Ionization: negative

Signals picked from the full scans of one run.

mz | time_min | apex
568.067 | 2.02 | 5.8e1
300.781 | 2.04 | 4.3e1
310.774 | 2.06 | 4.3e1
304.781 | 2.16 | 7.2e1
303.775 | 2.26 | 4.5e1
248.930 | 2.26 | 4.2e1
310.776 | 2.28 | 4.1e1
362.715 | 2.33 | 4.2e1
464.058 | 2.36 | 9.8e2
306.777 | 2.38 | 6.6e1
301.777 | 2.38 | 4.2e1
250.937 | 2.40 | 4.4e1
308.775 | 2.42 | 6.1e1
307.780 | 2.42 | 4.8e1
248.930 | 2.45 | 4.1e1
338.080 | 2.53 | 2.5e2
406.022 | 2.55 | 2.4e2
477.018 | 2.55 | 5.9e1
300.779 | 2.60 | 4.7e1
246.930 | 2.62 | 3.6e1
310.774 | 2.67 | 3.8e1
307.778 | 2.76 | 6.1e1
250.932 | 2.76 | 4.3e1
300.786 | 2.77 | 4.7e1
478.072 | 2.81 | 2.3e3
307.776 | 2.91 | 4.8e1
248.929 | 2.93 | 3.8e1
310.779 | 2.96 | 3.8e1
308.775 | 2.98 | 6.6e1
303.779 | 2.99 | 4.2e1
300.783 | 3.01 | 4.4e1
250.935 | 3.04 | 5.1e1
545.915 | 3.06 | 1.7e2
422.038 | 3.08 | 2.3e3
420.671 | 3.08 | 1.4e3
475.955 | 3.08 | 4.5e2
547.915 | 3.08 | 3.8e2
541.916 | 3.08 | 2.2e2
514.957 | 3.08 | 1.5e2
518.953 | 3.08 | 9.5e1
436.031 | 3.10 | 4.3e2
447.010 | 3.10 | 3.9e1
323.125 | 3.11 | 3.5e2
301.781 | 3.13 | 3.8e1
342.990 | 3.15 | 1.6e2
344.983 | 3.15 | 6.7e1
248.934 | 3.15 | 4.4e1
371.088 | 3.18 | 1.6e2
784.123 | 3.18 | 3.8e1
246.934 | 3.18 | 3.7e1
306.777 | 3.20 | 7.1e1
307.779 | 3.23 | 4.9e1
300.778 | 3.25 | 3.6e1
304.776 | 3.28 | 7.4e1
146.894 | 3.28 | 3.8e1
695.927 | 3.33 | 1.9e2
697.933 | 3.33 | 1.2e2
492.089 | 3.35 | 4.4e4
448.048 | 3.35 | 2.6e3
495.095 | 3.35 | 7.9e2
450.044 | 3.35 | 5.0e2
619.973 | 3.35 | 4.8e2
616.976 | 3.35 | 2.8e2
571.924 | 3.35 | 1.7e2
576.927 | 3.35 | 1.6e2
463.040 | 3.35 | 1.1e2
545.964 | 3.35 | 4.9e1
506.967 | 3.37 | 5.6e1
285.052 | 3.38 | 7.1e2
448.684 | 3.38 | 6.4e1
240.859 | 3.40 | 3.9e1
306.772 | 3.45 | 7.1e1
307.773 | 3.45 | 5.2e1
755.187 | 3.52 | 6.9e2
302.779 | 3.52 | 7.5e1
306.775 | 3.52 | 6.0e1
248.932 | 3.54 | 3.8e1
146.894 | 3.55 | 4.6e1
308.774 | 3.62 | 4.9e1
307.779 | 3.62 | 4.6e1
739.189 | 3.71 | 2.9e4
885.084 | 3.71 | 1.1e3
795.116 | 3.71 | 7.8e2
843.113 | 3.71 | 7.3e2
882.082 | 3.71 | 6.7e2
884.084 | 3.71 | 6.2e2
842.118 | 3.71 | 5.7e2
879.082 | 3.71 | 5.3e2
943.038 | 3.71 | 3.6e2
945.034 | 3.71 | 2.8e2
839.120 | 3.71 | 2.7e2
838.119 | 3.71 | 2.2e2
835.118 | 3.71 | 1.9e2
941.017 | 3.71 | 1.8e2
863.075 | 3.71 | 1.8e2
776.170 | 3.71 | 1.3e2
870.084 | 3.71 | 7.3e1
434.049 | 3.76 | 1.3e3
450.046 | 3.76 | 3.7e2
248.930 | 3.76 | 4.4e1
302.776 | 3.78 | 5.8e1
385.105 | 3.79 | 3.8e2
300.783 | 3.79 | 4.8e1
143.895 | 3.81 | 3.7e1
468.142 | 3.83 | 1.9e2
250.935 | 3.84 | 4.1e1
231.061 | 3.86 | 5.5e2
240.863 | 3.86 | 3.6e1
479.052 | 3.88 | 7.1e2
481.049 | 3.88 | 2.6e2
477.044 | 3.89 | 3.2e3
478.054 | 3.89 | 1.1e3
532.970 | 3.89 | 2.0e2
302.779 | 3.89 | 7.2e1
385.105 | 3.93 | 8.7e1
609.128 | 3.95 | 5.7e2
519.169 | 3.96 | 1.3e2
681.220 | 3.96 | 1.2e2
667.170 | 3.96 | 3.7e1
307.780 | 4.03 | 5.1e1
305.778 | 4.05 | 6.4e1
308.778 | 4.06 | 6.2e1
303.779 | 4.10 | 4.4e1
709.018 | 4.15 | 4.5e2
133.008 | 4.15 | 4.2e2
470.935 | 4.15 | 1.5e2
808.941 | 4.15 | 1.3e2
115.000 | 4.15 | 1.0e2
426.970 | 4.15 | 8.8e1
452.928 | 4.15 | 8.7e1
207.024 | 4.15 | 7.8e1
165.050 | 4.15 | 5.6e1
593.135 | 4.23 | 2.1e4
594.147 | 4.23 | 4.2e3
695.060 | 4.23 | 8.0e2
739.025 | 4.23 | 7.3e2
741.045 | 4.23 | 5.8e2
736.026 | 4.23 | 5.4e2
737.024 | 4.23 | 5.0e2
738.030 | 4.23 | 4.5e2
402.077 | 4.23 | 4.3e2
733.025 | 4.23 | 3.7e2
649.059 | 4.23 | 2.5e2
734.043 | 4.23 | 1.9e2
796.977 | 4.23 | 1.8e2
798.979 | 4.23 | 1.4e2
693.060 | 4.23 | 1.3e2
794.964 | 4.23 | 9.8e1
863.905 | 4.23 | 8.5e1
838.953 | 4.23 | 7.7e1
861.907 | 4.23 | 6.9e1
802.986 | 4.23 | 3.6e1
240.859 | 4.23 | 3.6e1
739.191 | 4.32 | 2.1e2
825.213 | 4.34 | 3.6e1
563.129 | 4.35 | 6.6e1
144.891 | 4.37 | 3.8e1
240.861 | 4.37 | 3.8e1
306.778 | 4.40 | 6.7e1
464.062 | 4.49 | 2.1e2
739.188 | 4.51 | 8.8e1
300.783 | 4.51 | 3.9e1
578.151 | 4.56 | 4.2e3
717.030 | 4.56 | 4.3e2
240.862 | 4.56 | 4.1e1
1155.304 | 4.57 | 5.3e3
723.033 | 4.57 | 1.4e3
679.066 | 4.57 | 1.4e3
721.032 | 4.57 | 1.2e3
725.054 | 4.57 | 1.0e3
720.034 | 4.57 | 9.5e2
719.036 | 4.57 | 6.1e2
677.067 | 4.57 | 2.9e2
780.985 | 4.57 | 2.7e2
676.063 | 4.57 | 1.7e2
661.105 | 4.57 | 1.2e2
533.012 | 4.57 | 1.1e2
823.964 | 4.57 | 9.5e1
850.910 | 4.57 | 9.5e1
818.956 | 4.57 | 8.6e1
819.970 | 4.57 | 8.3e1
593.135 | 4.57 | 8.1e1
930.908 | 4.57 | 6.9e1
829.974 | 4.57 | 6.1e1
577.141 | 4.59 | 4.0e4
579.860 | 4.59 | 1.6e2
821.963 | 4.59 | 1.0e2
846.913 | 4.59 | 1.0e2
736.040 | 4.59 | 4.8e1
867.931 | 4.59 | 3.7e1
308.776 | 4.66 | 5.2e1
419.126 | 4.68 | 4.1e1
303.776 | 4.69 | 4.2e1
389.115 | 4.76 | 1.9e2
561.041 | 4.76 | 9.4e1
307.776 | 4.76 | 4.9e1
304.774 | 4.78 | 6.2e1
305.776 | 4.81 | 5.2e1
455.991 | 4.83 | 4.3e1
735.055 | 4.85 | 4.2e3
807.016 | 4.85 | 1.6e3
805.013 | 4.85 | 1.3e3
804.016 | 4.85 | 1.1e3
732.046 | 4.85 | 1.0e3
1075.126 | 4.85 | 9.0e2
728.051 | 4.85 | 8.6e2
801.013 | 4.85 | 7.9e2
680.137 | 4.85 | 3.6e2
1203.009 | 4.85 | 3.4e2
1201.010 | 4.85 | 2.8e2
703.096 | 4.85 | 2.6e2
1205.006 | 4.85 | 2.5e2
482.951 | 4.85 | 2.4e2
208.031 | 4.85 | 2.2e2
1129.042 | 4.85 | 2.1e2
1471.124 | 4.85 | 2.1e2
1199.012 | 4.85 | 1.9e2
478.952 | 4.85 | 1.8e2
740.059 | 4.85 | 1.7e2
878.942 | 4.85 | 1.6e2
505.126 | 4.85 | 1.4e2
512.951 | 4.85 | 1.4e2
1073.123 | 4.85 | 1.2e2
1170.047 | 4.85 | 9.2e1
149.020 | 4.85 | 9.0e1
509.949 | 4.85 | 8.9e1
190.885 | 4.85 | 6.8e1
258.890 | 4.85 | 6.6e1
262.890 | 4.85 | 5.9e1
254.892 | 4.85 | 5.7e1
564.917 | 4.85 | 5.1e1
733.051 | 4.86 | 8.8e2
224.061 | 4.86 | 8.4e2
340.069 | 4.86 | 6.8e2
1131.045 | 4.86 | 6.0e2
1077.128 | 4.86 | 5.1e2
677.119 | 4.86 | 4.6e2
164.041 | 4.86 | 3.9e2
484.953 | 4.86 | 3.3e2
225.058 | 4.86 | 2.8e2
481.953 | 4.86 | 2.0e2
438.988 | 4.86 | 1.8e2
115.000 | 4.86 | 1.8e2
486.951 | 4.86 | 1.5e2
179.066 | 4.86 | 1.5e2
874.941 | 4.86 | 1.3e2
1196.999 | 4.86 | 1.3e2
122.965 | 4.86 | 1.2e2
881.949 | 4.86 | 1.1e2
1128.036 | 4.86 | 1.1e2
649.159 | 4.86 | 9.2e1
757.041 | 4.86 | 6.8e1
193.044 | 4.86 | 6.5e1
240.860 | 4.86 | 5.2e1
719.037 | 4.86 | 5.0e1
726.053 | 4.86 | 4.6e1
207.023 | 4.86 | 4.4e1
565.915 | 4.86 | 4.0e1
187.885 | 4.86 | 3.8e1
627.851 | 4.86 | 3.7e1
259.890 | 4.86 | 3.5e1
339.061 | 4.88 | 1.1e3
483.967 | 4.88 | 1.7e2
838.976 | 4.88 | 1.4e2
440.988 | 4.88 | 1.4e2
717.075 | 4.88 | 7.9e1
442.980 | 4.88 | 6.7e1
840.972 | 4.88 | 6.6e1
884.950 | 4.88 | 5.2e1
188.881 | 4.88 | 4.6e1
588.901 | 4.90 | 1.3e2
590.910 | 4.90 | 9.8e1
223.047 | 4.93 | 1.2e3
619.045 | 4.93 | 2.3e2
862.932 | 4.93 | 2.0e2
790.974 | 4.93 | 1.9e2
860.934 | 4.93 | 1.8e2
858.953 | 4.93 | 1.7e2
788.977 | 4.93 | 7.5e1
932.877 | 4.93 | 7.4e1
463.943 | 4.93 | 4.8e1
611.830 | 4.93 | 4.5e1
796.974 | 4.93 | 3.7e1
542.898 | 4.95 | 1.1e2
394.988 | 4.95 | 8.5e1
540.877 | 4.95 | 7.8e1
546.907 | 4.95 | 7.2e1
789.972 | 4.95 | 6.3e1
866.934 | 4.95 | 5.2e1
539.872 | 4.95 | 4.3e1
242.860 | 4.95 | 3.6e1
133.008 | 4.97 | 3.2e2
389.113 | 5.05 | 1.1e2
302.776 | 5.05 | 6.6e1
307.775 | 5.05 | 4.3e1
305.778 | 5.07 | 5.8e1
308.772 | 5.07 | 4.9e1
416.094 | 5.10 | 3.7e2
161.888 | 5.12 | 1.0e2
304.778 | 5.12 | 7.2e1
248.931 | 5.15 | 3.7e1
462.079 | 5.25 | 1.5e3
478.076 | 5.25 | 5.3e2
480.074 | 5.25 | 8.6e1
306.776 | 5.25 | 6.8e1
419.123 | 5.29 | 1.5e2
304.777 | 5.34 | 7.5e1
303.775 | 5.46 | 4.6e1
307.780 | 5.54 | 4.6e1
248.934 | 5.54 | 3.6e1
158.888 | 5.65 | 8.7e1
591.155 | 5.71 | 9.6e1
160.887 | 5.75 | 1.3e2
164.889 | 5.78 | 1.1e2
144.891 | 5.80 | 4.2e1
301.776 | 5.80 | 3.7e1
302.776 | 5.85 | 5.6e1
306.775 | 5.92 | 7.3e1
310.774 | 5.92 | 3.9e1
304.775 | 5.95 | 6.8e1
690.951 | 5.99 | 5.7e1
600.984 | 5.99 | 4.9e1
476.091 | 6.00 | 3.0e3
492.091 | 6.00 | 8.4e2
532.018 | 6.00 | 1.8e2
353.093 | 6.00 | 1.2e2
679.941 | 6.00 | 1.0e2
341.093 | 6.00 | 8.2e1
571.023 | 6.00 | 6.9e1
487.118 | 6.00 | 6.9e1
543.032 | 6.00 | 6.5e1
307.778 | 6.04 | 4.7e1
164.888 | 6.05 | 1.1e2
307.773 | 6.05 | 4.5e1
304.779 | 6.12 | 6.1e1
305.778 | 6.12 | 5.2e1
302.777 | 6.16 | 6.8e1
591.154 | 6.19 | 4.1e1
306.777 | 6.21 | 5.8e1
308.775 | 6.21 | 5.4e1
305.775 | 6.21 | 5.1e1
307.781 | 6.29 | 4.3e1
304.778 | 6.31 | 6.9e1
553.101 | 6.36 | 3.8e1
301.779 | 6.41 | 3.7e1
240.858 | 6.48 | 3.9e1
304.773 | 6.50 | 6.2e1
308.778 | 6.50 | 5.0e1
307.775 | 6.50 | 4.0e1
306.779 | 6.53 | 6.5e1
300.780 | 6.55 | 4.1e1
310.774 | 6.56 | 3.9e1
308.773 | 6.65 | 5.0e1
144.893 | 6.67 | 3.7e1
159.889 | 6.68 | 1.2e2
306.774 | 6.75 | 5.2e1
310.774 | 6.82 | 4.0e1
144.890 | 6.96 | 3.6e1
304.776 | 6.97 | 5.8e1
303.776 | 7.02 | 4.1e1
300.783 | 7.02 | 3.7e1
308.771 | 7.04 | 4.7e1
306.778 | 7.07 | 5.9e1
307.777 | 7.14 | 4.5e1
240.859 | 7.16 | 4.3e1
144.892 | 7.18 | 4.4e1
304.777 | 7.28 | 6.5e1
302.776 | 7.38 | 6.5e1
242.169 | 7.38 | 4.9e1
310.773 | 7.40 | 3.9e1
143.894 | 7.43 | 4.1e1
302.779 | 7.48 | 5.5e1
308.779 | 7.53 | 4.7e1
300.782 | 7.53 | 3.8e1
305.776 | 7.55 | 5.3e1
156.890 | 7.58 | 1.1e2
307.778 | 7.62 | 3.8e1
308.775 | 7.70 | 4.5e1
146.894 | 7.72 | 5.5e1
301.780 | 7.84 | 3.6e1
307.775 | 7.89 | 3.8e1
302.778 | 8.06 | 5.5e1
308.775 | 8.08 | 3.9e1
300.779 | 8.13 | 3.9e1
307.778 | 8.16 | 4.1e1
270.858 | 8.21 | 3.8e1
429.785 | 8.28 | 3.8e1
302.779 | 8.32 | 5.4e1
304.776 | 8.33 | 6.2e1
306.773 | 8.38 | 4.9e1
144.892 | 8.45 | 4.3e1
143.894 | 8.64 | 3.6e1
308.776 | 8.66 | 4.1e1
307.776 | 8.74 | 3.6e1
304.777 | 8.76 | 4.7e1
305.777 | 8.83 | 4.2e1
306.776 | 8.86 | 4.8e1
146.892 | 8.93 | 4.8e1
530.073 | 9.05 | 4.4e1
161.888 | 9.06 | 8.5e1
